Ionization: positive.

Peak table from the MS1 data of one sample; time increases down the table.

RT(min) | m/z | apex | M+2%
15.67 | 407.342 | 2.4e1 | -
15.67 | 633.621 | 2.1e1 | -
15.67 | 523.502 | 2.0e1 | -
15.67 | 702.666 | 1.5e1 | -
15.67 | 493.451 | 1.4e1 | -
15.68 | 622.635 | 4.6e1 | -
15.68 | 602.571 | 4.2e1 | -
15.68 | 506.485 | 2.5e1 | -
15.68 | 586.546 | 1.9e1 | -
15.68 | 684.652 | 1.8e1 | -
15.69 | 578.568 | 5.8e1 | -
15.69 | 560.515 | 3.4e1 | -
15.69 | 449.268 | 2.9e1 | -
15.69 | 115.966 | 2.3e1 | -
15.69 | 576.555 | 5.4e1 | -
15.69 | 608.608 | 4.6e1 | -
15.69 | 634.616 | 4.2e1 | -
15.69 | 662.656 | 3.5e1 | -
15.69 | 630.603 | 3.3e1 | -
15.69 | 652.663 | 3.3e1 | -
15.69 | 621.624 | 2.2e1 | -
15.69 | 583.598 | 2.2e1 | -
15.69 | 514.533 | 1.2e1 | -
15.69 | 110.022 | 1.1e1 | -
15.70 | 624.649 | 3.6e1 | -
15.70 | 468.470 | 1.4e1 | -
15.70 | 286.912 | 1.4e1 | -
15.71 | 562.533 | 4.9e1 | -
15.71 | 650.656 | 3.7e1 | -
15.71 | 145.957 | 3.5e1 | -
15.71 | 541.546 | 2.6e1 | -
15.71 | 498.506 | 2.5e1 | -
15.71 | 688.668 | 2.1e1 | -
15.72 | 841.524 | 6.0e1 | -
15.72 | 510.502 | 4.4e1 | -
15.72 | 574.540 | 3.8e1 | -
15.72 | 588.546 | 3.6e1 | -
15.72 | 635.633 | 2.6e1 | -
15.72 | 672.649 | 2.4e1 | -
15.72 | 786.517 | 2.1e1 | -
15.73 | 590.568 | 5.1e1 | -
15.73 | 554.568 | 5.0e1 | -
15.73 | 763.436 | 4.4e1 | -
15.73 | 505.251 | 3.9e1 | -
15.73 | 101.510 | 2.7e1 | -
15.73 | 666.678 | 2.2e1 | -
15.73 | 505.455 | 1.3e1 | -
15.74 | 618.589 | 4.7e1 | -
15.74 | 608.616 | 4.7e1 | -
15.74 | 650.663 | 4.2e1 | -
15.74 | 365.270 | 4.1e1 | -
15.74 | 534.499 | 2.9e1 | -
15.74 | 623.644 | 2.0e1 | -
15.74 | 716.694 | 1.7e1 | -
15.75 | 580.577 | 6.2e1 | -
15.75 | 606.604 | 5.7e1 | -
15.75 | 136.023 | 2.8e1 | -
15.75 | 603.569 | 2.4e1 | -
15.75 | 532.495 | 2.2e1 | -
15.75 | 620.608 | 5.3e1 | -
15.75 | 607.594 | 3.2e1 | -
15.75 | 512.522 | 3.0e1 | -
15.75 | 337.282 | 2.9e1 | -
15.75 | 628.587 | 2.6e1 | -
15.75 | 447.253 | 2.3e1 | -
15.75 | 507.477 | 1.6e1 | -
15.75 | 667.697 | 1.4e1 | -
15.76 | 568.586 | 5.0e1 | -
15.76 | 485.301 | 4.1e1 | -
15.76 | 522.508 | 3.7e1 | -
15.76 | 449.262 | 2.9e1 | -
15.76 | 570.492 | 2.3e1 | -
15.76 | 558.506 | 2.2e1 | -
15.76 | 365.116 | 2.0e1 | -
15.76 | 514.522 | 1.5e1 | -
15.76 | 516.329 | 1.3e1 | -
15.76 | 100.959 | 1.1e1 | -
15.77 | 538.537 | 5.3e1 | -
15.77 | 548.531 | 4.4e1 | -
15.77 | 569.579 | 2.0e1 | -
15.77 | 182.195 | 1.9e1 | -
15.77 | 600.428 | 1.2e1 | -
15.78 | 398.221 | 4.8e1 | -
15.78 | 524.518 | 4.8e1 | -
15.78 | 356.198 | 3.8e1 | -
15.78 | 631.597 | 2.5e1 | -
15.78 | 138.978 | 2.3e1 | -
15.78 | 607.435 | 2.1e1 | -
15.78 | 580.214 | 1.6e1 | -
15.78 | 504.454 | 1.6e1 | -
15.78 | 530.464 | 1.4e1 | -
15.78 | 468.446 | 1.3e1 | -
15.79 | 550.539 | 5.9e1 | -
15.79 | 606.592 | 5.7e1 | -
15.79 | 508.281 | 5.0e1 | -
15.79 | 314.279 | 3.6e1 | -
15.79 | 546.500 | 2.8e1 | -
15.79 | 715.212 | 2.4e1 | -
15.79 | 535.515 | 2.3e1 | -
15.79 | 617.588 | 2.1e1 | -
15.79 | 691.689 | 1.6e1 | -
15.79 | 671.620 | 1.2e1 | -
15.80 | 592.584 | 6.0e1 | -
15.80 | 590.558 | 5.6e1 | -
15.80 | 622.626 | 4.8e1 | -
15.80 | 614.554 | 3.6e1 | -
15.80 | 101.505 | 2.7e1 | -
15.80 | 494.469 | 2.2e1 | -
15.80 | 447.263 | 2.1e1 | -
15.80 | 663.666 | 2.0e1 | -
15.80 | 927.239 | 1.9e1 | -
15.80 | 365.109 | 1.8e1 | -
15.80 | 114.020 | 1.5e1 | -
15.80 | 466.440 | 1.2e1 | -
15.80 | 582.590 | 4.3e1 | -
15.80 | 577.558 | 3.1e1 | -
15.80 | 520.480 | 3.0e1 | -
15.80 | 506.465 | 2.4e1 | -
15.80 | 115.968 | 2.3e1 | -
15.80 | 561.535 | 2.0e1 | -
15.80 | 110.018 | 1.7e1 | -
15.80 | 453.798 | 1.4e1 | -
15.80 | 530.352 | 1.1e1 | -
15.81 | 184.987 | 5.8e1 | -
15.81 | 182.964 | 5.1e1 | -
15.81 | 505.258 | 4.0e1 | -
15.81 | 567.568 | 3.1e1 | -
15.81 | 497.496 | 1.4e1 | -
15.82 | 662.654 | 4.5e1 | -
15.82 | 602.569 | 3.7e1 | -
15.82 | 551.541 | 3.3e1 | -
15.82 | 561.520 | 2.2e1 | -
15.83 | 636.649 | 4.2e1 | -
15.83 | 597.601 | 2.4e1 | -
15.83 | 273.167 | 1.7e1 | -
15.83 | 527.535 | 1.3e1 | -
15.84 | 620.602 | 5.3e1 | -
15.84 | 648.645 | 3.9e1 | -
15.84 | 588.564 | 3.8e1 | -
15.84 | 674.658 | 3.5e1 | -
15.84 | 630.608 | 3.4e1 | -
15.84 | 142.989 | 2.6e1 | -
15.84 | 611.633 | 2.1e1 | -
15.84 | 559.503 | 1.6e1 | -
15.84 | 694.749 | 1.5e1 | -
15.84 | 102.091 | 1.3e1 | -
15.84 | 229.149 | 1.2e1 | -
15.84 | 170.104 | 1.2e1 | -
15.85 | 524.525 | 4.4e1 | -
15.85 | 616.595 | 3.6e1 | -
15.85 | 678.691 | 2.6e1 | -
15.85 | 589.554 | 2.3e1 | -
15.85 | 365.109 | 1.8e1 | -
15.85 | 165.997 | 1.8e1 | -
15.86 | 552.551 | 6.0e1 | -
15.86 | 554.560 | 4.9e1 | -
15.86 | 596.611 | 4.7e1 | -
15.86 | 141.991 | 3.1e1 | -
15.86 | 512.516 | 3.0e1 | -
15.86 | 711.465 | 2.5e1 | -
15.86 | 337.276 | 2.4e1 | -
15.86 | 686.664 | 2.1e1 | -
15.86 | 165.992 | 1.5e1 | -
15.86 | 634.636 | 5.3e1 | -
15.86 | 136.024 | 3.0e1 | -
15.86 | 101.510 | 2.3e1 | -
15.87 | 638.651 | 3.6e1 | -
15.87 | 609.608 | 2.9e1 | -
15.87 | 145.963 | 2.8e1 | -
15.87 | 525.521 | 2.3e1 | -
15.87 | 314.289 | 2.3e1 | -
15.87 | 339.191 | 2.1e1 | -
15.87 | 633.625 | 2.1e1 | -
15.87 | 339.353 | 1.8e1 | -
15.88 | 537.523 | 2.1e1 | -
15.88 | 449.270 | 2.0e1 | -
15.88 | 700.661 | 2.0e1 | -
15.88 | 482.479 | 2.0e1 | -
15.88 | 682.657 | 1.6e1 | -
15.89 | 562.531 | 5.0e1 | -
15.89 | 508.276 | 3.8e1 | -
15.89 | 522.500 | 3.8e1 | -
15.89 | 607.606 | 3.2e1 | -
15.89 | 629.594 | 2.6e1 | -
15.89 | 529.254 | 2.5e1 | -
15.89 | 541.210 | 2.4e1 | -
15.89 | 663.653 | 2.3e1 | -
15.89 | 511.501 | 2.1e1 | -
15.89 | 519.469 | 2.1e1 | -
15.89 | 182.193 | 1.8e1 | -
15.89 | 215.131 | 1.4e1 | -
15.89 | 744.736 | 1.3e1 | -
15.89 | 468.456 | 1.3e1 | -
15.90 | 182.968 | 5.2e1 | -
15.90 | 618.599 | 5.0e1 | -
15.90 | 688.677 | 3.1e1 | -
15.90 | 102.129 | 2.7e1 | -
15.90 | 245.885 | 2.5e1 | -
15.90 | 142.993 | 1.9e1 | -
15.91 | 524.520 | 4.7e1 | -
15.91 | 648.636 | 4.4e1 | -
15.91 | 662.664 | 4.1e1 | -
15.91 | 672.629 | 2.9e1 | -
15.91 | 621.604 | 2.4e1 | -
15.91 | 692.698 | 2.1e1 | -
15.91 | 553.546 | 3.7e1 | -
15.91 | 589.542 | 2.7e1 | -
15.91 | 449.280 | 2.2e1 | -
15.91 | 586.538 | 2.2e1 | -
15.91 | 475.233 | 1.4e1 | -
15.91 | 584.508 | 1.3e1 | -
15.92 | 582.596 | 5.3e1 | -
15.92 | 548.525 | 3.8e1 | -
15.92 | 630.591 | 3.5e1 | -
15.92 | 656.619 | 2.4e1 | -
15.92 | 680.704 | 2.1e1 | -
15.92 | 523.360 | 1.6e1 | -
15.92 | 698.670 | 1.3e1 | -
15.93 | 568.583 | 6.0e1 | -
15.93 | 604.586 | 5.8e1 | -
15.93 | 650.670 | 4.2e1 | -
15.93 | 600.548 | 3.4e1 | -
15.93 | 113.015 | 3.0e1 | -
15.93 | 560.515 | 2.9e1 | -
15.93 | 484.487 | 2.3e1 | -
15.93 | 584.619 | 1.9e1 | -
15.93 | 544.495 | 1.5e1 | -
15.94 | 576.550 | 5.2e1 | -
15.94 | 636.648 | 4.7e1 | -
15.94 | 644.609 | 3.6e1 | -
15.94 | 652.667 | 3.3e1 | -
15.94 | 286.308 | 2.9e1 | -
15.94 | 617.574 | 2.6e1 | -
15.94 | 532.495 | 1.8e1 | -
15.94 | 354.378 | 1.6e1 | -
15.95 | 610.622 | 4.0e1 | -
15.95 | 498.502 | 2.8e1 | -
15.95 | 546.502 | 2.6e1 | -
15.95 | 542.556 | 1.9e1 | -
15.96 | 645.603 | 2.0e1 | -
15.96 | 659.626 | 1.8e1 | -
15.96 | 500.515 | 1.5e1 | -
15.96 | 716.712 | 1.5e1 | -
15.97 | 564.552 | 6.1e1 | -
15.97 | 338.349 | 6.0e1 | -
15.97 | 538.532 | 5.6e1 | -
15.97 | 554.572 | 5.1e1 | -
15.97 | 522.503 | 4.4e1 | -
15.97 | 146.982 | 3.9e1 | -
15.97 | 624.656 | 3.8e1 | -
15.97 | 528.546 | 2.5e1 | -
15.97 | 314.280 | 1.9e1 | -
15.97 | 535.513 | 1.8e1 | -
15.97 | 115.965 | 1.6e1 | -
15.97 | 495.466 | 1.4e1 | -
15.97 | 500.527 | 1.2e1 | -
15.97 | 554.560 | 5.4e1 | -
15.97 | 536.523 | 5.3e1 | -
15.97 | 632.612 | 4.7e1 | -
15.97 | 365.115 | 2.1e1 | -
15.98 | 552.557 | 5.7e1 | -
15.98 | 621.615 | 3.4e1 | -
15.98 | 186.985 | 2.7e1 | -
15.98 | 595.597 | 2.6e1 | -
15.98 | 471.260 | 2.5e1 | -
15.98 | 506.459 | 2.0e1 | -
15.98 | 245.882 | 1.7e1 | -
15.99 | 646.615 | 4.5e1 | -
15.99 | 644.620 | 3.6e1 | -
15.99 | 579.574 | 3.5e1 | -
15.99 | 534.507 | 3.4e1 | -
15.99 | 525.525 | 2.5e1 | -
15.99 | 643.602 | 2.2e1 | -
15.99 | 284.918 | 2.0e1 | -
15.99 | 533.486 | 1.5e1 | -
15.99 | 521.484 | 1.3e1 | -
16.00 | 228.199 | 5.5e1 | -
16.00 | 602.568 | 3.7e1 | -
16.00 | 245.890 | 2.5e1 | -
16.00 | 113.019 | 2.4e1 | -
16.00 | 670.634 | 1.9e1 | -
16.00 | 138.982 | 1.6e1 | -
16.00 | 601.573 | 1.5e1 | -
16.01 | 111.523 | 4.6e1 | -
16.01 | 600.419 | 4.2e1 | -
16.01 | 332.301 | 4.2e1 | -
16.01 | 675.666 | 2.4e1 | -
16.01 | 570.597 | 1.5e1 | -
16.02 | 368.286 | 5.4e1 | -
16.02 | 389.271 | 4.7e1 | -
16.02 | 275.280 | 3.8e1 | -
16.02 | 577.562 | 3.3e1 | -
16.02 | 103.959 | 2.1e1 | -
16.02 | 603.580 | 2.1e1 | -
16.02 | 667.690 | 1.8e1 | -
16.02 | 509.503 | 1.4e1 | -
16.02 | 679.702 | 1.3e1 | -
16.02 | 222.152 | 6.0e1 | -
16.02 | 349.277 | 3.7e1 | -
16.02 | 146.986 | 3.5e1 | -
16.02 | 674.649 | 3.3e1 | -
16.02 | 642.596 | 2.7e1 | -
16.02 | 639.659 | 1.8e1 | -
16.03 | 568.574 | 5.5e1 | -
16.03 | 590.568 | 5.1e1 | -
16.03 | 522.501 | 3.9e1 | -
16.03 | 200.170 | 3.9e1 | -
16.03 | 553.541 | 3.2e1 | -
16.03 | 551.543 | 2.9e1 | -
16.03 | 406.340 | 2.4e1 | -
16.03 | 692.725 | 2.1e1 | -
16.03 | 677.681 | 1.9e1 | -
16.03 | 687.645 | 1.4e1 | -
16.03 | 217.113 | 1.3e1 | -
16.04 | 578.565 | 6.1e1 | -
16.04 | 616.584 | 4.3e1 | -
16.04 | 524.525 | 3.6e1 | -
16.04 | 200.166 | 3.3e1 | -
16.04 | 492.268 | 2.8e1 | -
16.04 | 535.502 | 2.5e1 | -
16.04 | 694.707 | 2.3e1 | -
16.04 | 482.482 | 1.9e1 | -
16.04 | 182.195 | 1.8e1 | -
16.04 | 337.279 | 1.3e1 | -
16.05 | 550.533 | 5.7e1 | -
16.05 | 521.475 | 1.9e1 | -
16.05 | 115.969 | 1.3e1 | -
16.06 | 338.346 | 5.6e1 | -
16.06 | 579.557 | 3.3e1 | -
16.06 | 659.626 | 1.6e1 | -
16.06 | 545.475 | 1.5e1 | -
16.07 | 554.568 | 5.8e1 | -
16.07 | 636.638 | 4.8e1 | -
16.07 | 638.659 | 4.1e1 | -
16.07 | 536.518 | 4.1e1 | -
16.07 | 610.624 | 4.0e1 | -
16.07 | 630.605 | 3.6e1 | -
16.07 | 581.597 | 3.2e1 | -
16.07 | 589.554 | 2.8e1 | -
16.07 | 652.684 | 2.7e1 | -
16.07 | 642.585 | 2.7e1 | -
16.07 | 690.699 | 2.6e1 | -
16.07 | 635.618 | 2.4e1 | -
16.07 | 572.520 | 2.0e1 | -
16.07 | 689.676 | 1.7e1 | -
16.07 | 667.661 | 1.4e1 | -
16.07 | 746.736 | 1.3e1 | -
16.07 | 772.755 | 1.1e1 | -
16.08 | 140.998 | 4.3e1 | -
16.08 | 588.556 | 4.2e1 | -
16.08 | 635.635 | 3.8e1 | -
16.08 | 141.988 | 2.8e1 | -
16.08 | 622.631 | 5.7e1 | -
16.08 | 576.558 | 4.8e1 | -
16.08 | 624.643 | 3.8e1 | -
16.08 | 565.554 | 3.8e1 | -
16.08 | 649.641 | 2.8e1 | -
16.08 | 644.603 | 2.5e1 | -
16.08 | 631.598 | 2.5e1 | -
16.08 | 663.660 | 2.3e1 | -
16.08 | 498.501 | 2.3e1 | -
16.08 | 569.602 | 2.1e1 | -
16.08 | 575.529 | 1.9e1 | -
16.09 | 564.554 | 5.7e1 | -
16.09 | 562.543 | 4.4e1 | -
16.09 | 664.667 | 4.1e1 | -
16.09 | 548.515 | 3.9e1 | -
16.09 | 136.026 | 3.2e1 | -
16.09 | 674.669 | 2.9e1 | -
16.09 | 581.587 | 2.8e1 | -
16.09 | 645.626 | 2.3e1 | -
16.09 | 531.449 | 1.9e1 | -
16.10 | 596.605 | 5.2e1 | -
16.10 | 524.518 | 4.3e1 | -
16.10 | 639.641 | 2.0e1 | -
16.10 | 171.155 | 1.2e1 | -
16.11 | 552.547 | 5.6e1 | -
16.11 | 590.563 | 5.5e1 | -
16.11 | 540.549 | 4.8e1 | -
16.11 | 591.571 | 3.7e1 | -
16.11 | 551.538 | 3.4e1 | -
16.11 | 563.535 | 3.3e1 | -
16.11 | 678.687 | 2.9e1 | -
16.11 | 508.477 | 2.8e1 | -
16.12 | 552.558 | 5.9e1 | -
16.12 | 632.619 | 5.3e1 | -
16.12 | 636.653 | 4.9e1 | -
16.12 | 646.637 | 4.6e1 | -
16.12 | 182.963 | 3.3e1 | -
16.12 | 533.476 | 2.0e1 | -
16.12 | 157.088 | 1.2e1 | -
16.13 | 588.547 | 4.0e1 | -
16.13 | 520.487 | 2.5e1 | -
16.13 | 245.879 | 1.7e1 | -
16.13 | 673.677 | 1.3e1 | -
16.13 | 634.631 | 5.5e1 | -
16.13 | 672.637 | 2.8e1 | -
16.13 | 535.495 | 2.3e1 | -
16.14 | 618.606 | 5.0e1 | -
16.14 | 538.530 | 4.3e1 | -
